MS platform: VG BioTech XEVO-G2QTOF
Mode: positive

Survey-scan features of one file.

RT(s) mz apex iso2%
289 397.346 8.9e2 -
289 125.096 8.2e2 -
289 588.264 1.8e3 -
289 122.027 1.3e3 -
289 1000.130 6.1e2 -
289 317.176 5.2e2 -
289 219.175 5.2e2 -
290 570.250 8.7e2 -
290 123.080 7.7e2 -
290 805.320 7.6e2 -
290 281.153 1.0e3 -
290 449.226 7.2e2 -
290 610.319 1.2e3 -
290 627.282 6.8e2 -
290 574.280 5.5e2 -
290 327.237 5.1e2 -
290 300.173 7.2e2 -
290 565.216 6.3e2 -
290 567.230 5.2e2 -
290 457.299 8.2e2 -
291 440.200 9.1e2 -
291 421.190 8.4e2 -
291 203.180 6.4e2 -
291 788.316 5.4e2 -
291 603.357 1.2e3 -
291 327.232 7.4e2 -
291 175.151 5.7e2 -
291 549.221 5.4e2 -
291 495.163 6.0e2 -
291 611.318 5.8e2 -
291 457.293 8.5e2 -
291 783.367 6.8e2 -
291 461.224 5.8e2 -
291 495.159 6.8e2 -
292 787.285 5.8e2 -
292 611.308 1.2e3 9
292 133.101 7.1e2 -
292 1069.526 9.2e2 -
292 594.281 8.3e2 -
292 787.311 1.3e3 -
292 111.020 7.2e2 -
292 1082.498 7.1e2 -
292 209.157 5.8e2 -
292 603.343 5.3e2 -
292 608.299 7.8e2 -
292 432.221 5.8e2 -
292 441.207 5.2e2 -
292 439.284 8.6e2 -
292 498.189 6.7e2 -
293 1068.525 1.6e3 -
293 423.199 8.1e2 -
293 158.961 7.5e2 -
293 421.275 6.8e2 -
293 1069.556 5.5e2 -
293 567.230 5.2e2 -
293 588.263 1.8e3 -
293 119.085 1.5e3 -
293 109.101 7.5e2 -
293 177.054 6.7e2 -
293 219.172 5.8e2 -
293 457.293 7.9e2 -
293 567.233 7.5e2 -
293 591.289 7.0e2 -
294 461.229 1.4e3 -
294 583.221 6.3e2 -
294 505.282 5.7e2 -
294 810.364 1.2e3 -
294 451.250 5.6e2 -
294 504.288 1.1e3 -
294 567.222 6.7e2 -
294 869.386 6.2e2 -
294 487.273 5.5e2 -
294 591.284 1.4e3 -
294 594.303 6.6e2 -
295 469.256 6.0e2 -
295 811.356 5.9e2 -
295 624.278 8.7e2 -
295 219.175 5.9e2 -
295 585.241 7.7e2 -
295 301.179 7.2e2 -
295 421.277 5.2e2 -
295 868.378 1.2e3 -
295 593.285 7.7e2 -
295 455.270 7.1e2 -
295 810.337 9.0e2 -
295 235.169 8.0e2 -
295 487.269 6.0e2 -
295 610.279 5.3e2 -
295 549.217 9.9e2 -
295 425.315 8.2e2 -
295 787.321 6.4e2 -
295 782.389 6.7e2 -
295 425.164 5.5e2 -
295 460.221 1.5e3 -
295 609.302 1.2e3 -
295 827.442 6.6e2 -
295 442.298 6.6e2 -
295 425.299 1.6e3 -
295 443.315 9.8e2 -
295 624.294 6.9e2 -
296 327.233 1.9e3 -
296 593.307 1.1e3 -
296 440.248 6.2e2 -
296 585.235 7.5e2 -
296 469.263 6.4e2 -
296 187.059 5.5e2 -
296 405.278 1.7e3 -
296 329.249 1.0e3 -
296 426.309 6.4e2 -
296 585.250 5.7e2 -
296 205.071 9.1e2 -
296 439.286 5.3e2 -
296 1193.572 1.2e3 -
296 515.301 6.8e2 -
296 437.270 5.7e2 -
296 567.220 5.2e2 -
296 425.305 1.9e3 -
296 989.494 7.2e2 -
296 467.236 1.0e3 -
296 442.310 6.8e2 -
296 309.220 6.4e2 -
296 487.269 5.5e2 -
296 328.233 5.3e2 -
296 782.372 1.6e3 -
296 455.279 1.5e3 -
296 1194.572 7.1e2 -
297 407.296 1.4e3 -
297 721.344 1.3e3 -
297 443.307 5.9e2 -
297 567.231 1.0e3 -
297 201.164 9.9e2 -
297 127.039 9.8e2 -
297 722.349 5.6e2 -
297 783.369 5.5e2 -
297 205.071 1.1e3 -
297 311.236 6.9e2 -
297 1193.541 6.3e2 -
297 440.256 5.2e2 -
297 467.229 9.8e2 -
297 163.039 5.9e2 -
297 219.174 7.6e2 -
297 203.181 6.1e2 -
297 158.961 7.1e2 -
298 329.244 8.5e2 -
298 593.305 7.0e2 -
298 359.187 7.4e2 -
298 576.297 6.6e2 -
298 309.217 5.5e2 -
298 637.306 9.1e2 -
298 311.239 7.5e2 -
298 329.250 5.1e2 -
298 755.341 1.1e3 -
298 576.306 6.4e2 -
299 1467.704 1.1e3 -
299 735.319 1.0e3 -
299 187.060 9.6e2 -
299 535.230 8.1e2 -
299 1404.648 5.6e2 -
299 825.428 7.5e2 25
299 609.283 9.6e2 -
299 299.165 6.1e2 -
299 1082.522 6.1e2 -
299 535.239 9.6e2 -
299 567.231 8.0e2 -
299 309.222 7.5e2 -
299 807.420 5.8e2 -
299 345.244 1.4e3 -
299 1082.504 1.1e3 -
299 286.127 6.5e2 -
299 1126.525 6.0e2 -
299 295.134 5.6e2 -
299 295.138 6.4e2 -
299 170.089 6.2e2 -
299 576.295 9.9e2 -
299 1468.754 7.5e2 -
299 421.174 6.1e2 -
299 354.192 5.1e2 -
300 588.263 6.6e2 -
300 1469.726 6.3e2 -
300 737.332 6.1e2 -
300 285.630 1.6e3 -
300 280.638 1.0e3 -
300 405.278 9.8e2 -
300 756.332 7.8e2 -
300 441.194 6.8e2 -
300 609.273 5.8e2 -
300 1126.539 5.2e2 -
300 421.189 1.1e3 -
300 459.309 9.5e2 -
300 187.064 5.8e2 -
300 342.212 5.5e2 -
300 1408.675 7.4e2 -
300 125.096 1.0e3 -
300 442.304 9.8e2 -
300 439.284 9.2e2 -
300 122.027 8.9e2 -
300 123.081 7.4e2 -
300 464.213 6.7e2 -
300 645.372 6.2e2 -
300 1247.577 1.2e3 -
